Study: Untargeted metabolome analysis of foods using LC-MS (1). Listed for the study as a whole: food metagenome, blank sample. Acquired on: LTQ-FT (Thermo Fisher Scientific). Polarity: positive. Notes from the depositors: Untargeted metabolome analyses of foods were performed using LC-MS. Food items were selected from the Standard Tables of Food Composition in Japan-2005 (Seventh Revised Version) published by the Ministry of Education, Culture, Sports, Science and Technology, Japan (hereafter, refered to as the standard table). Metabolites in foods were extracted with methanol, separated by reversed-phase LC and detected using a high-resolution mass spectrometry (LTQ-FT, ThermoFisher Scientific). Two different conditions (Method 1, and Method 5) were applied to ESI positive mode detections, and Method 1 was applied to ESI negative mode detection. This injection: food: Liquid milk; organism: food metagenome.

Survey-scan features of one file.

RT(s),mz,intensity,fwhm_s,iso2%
2247,596.041,2.7e5,16,-
2247,794.384,1.0e5,16,-
2247,733.809,7.6e4,16,-
2258,638.071,5.5e5,22,-
2258,637.821,3.9e5,22,-
2258,1022.229,2.5e5,22,-
2258,1021.978,2.3e5,22,-
2258,638.573,2.1e5,22,-
2258,1022.730,1.2e5,33,-
2258,817.984,1.2e5,22,-
2258,817.783,1.2e5,28,-
2258,1021.726,1.0e5,22,-
2258,818.185,1.0e5,22,-
2258,850.092,8.3e4,22,-
2269,753.040,3.0e5,17,-
2269,565.283,2.6e5,17,-
2269,565.032,2.4e5,17,-
2274,693.716,2.5e5,16,-
2280,546.316,1.4e5,21,-
2280,546.065,1.3e5,21,-
2290,736.371,1.8e5,15,-
2290,736.571,1.7e5,15,-
2295,377.145,7.3e5,26,-
2295,585.806,6.9e4,15,-
2300,586.056,7.8e4,15,-
2305,970.213,2.1e5,31,-
2305,969.963,1.7e5,31,-
2305,449.915,1.7e5,21,-
2305,970.713,1.0e5,16,-
2305,969.712,1.0e5,16,-
2310,596.537,8.6e4,32,-
2310,753.041,8.4e4,17,-
2316,715.673,1.0e5,28,-
2328,554.771,1.6e5,29,-
2328,869.474,1.2e5,23,-
2339,598.799,1.9e5,22,-
2339,798.397,1.1e5,22,-
2339,816.418,8.5e4,16,-
2345,821.042,2.1e5,16,-
2345,616.033,1.3e5,16,-
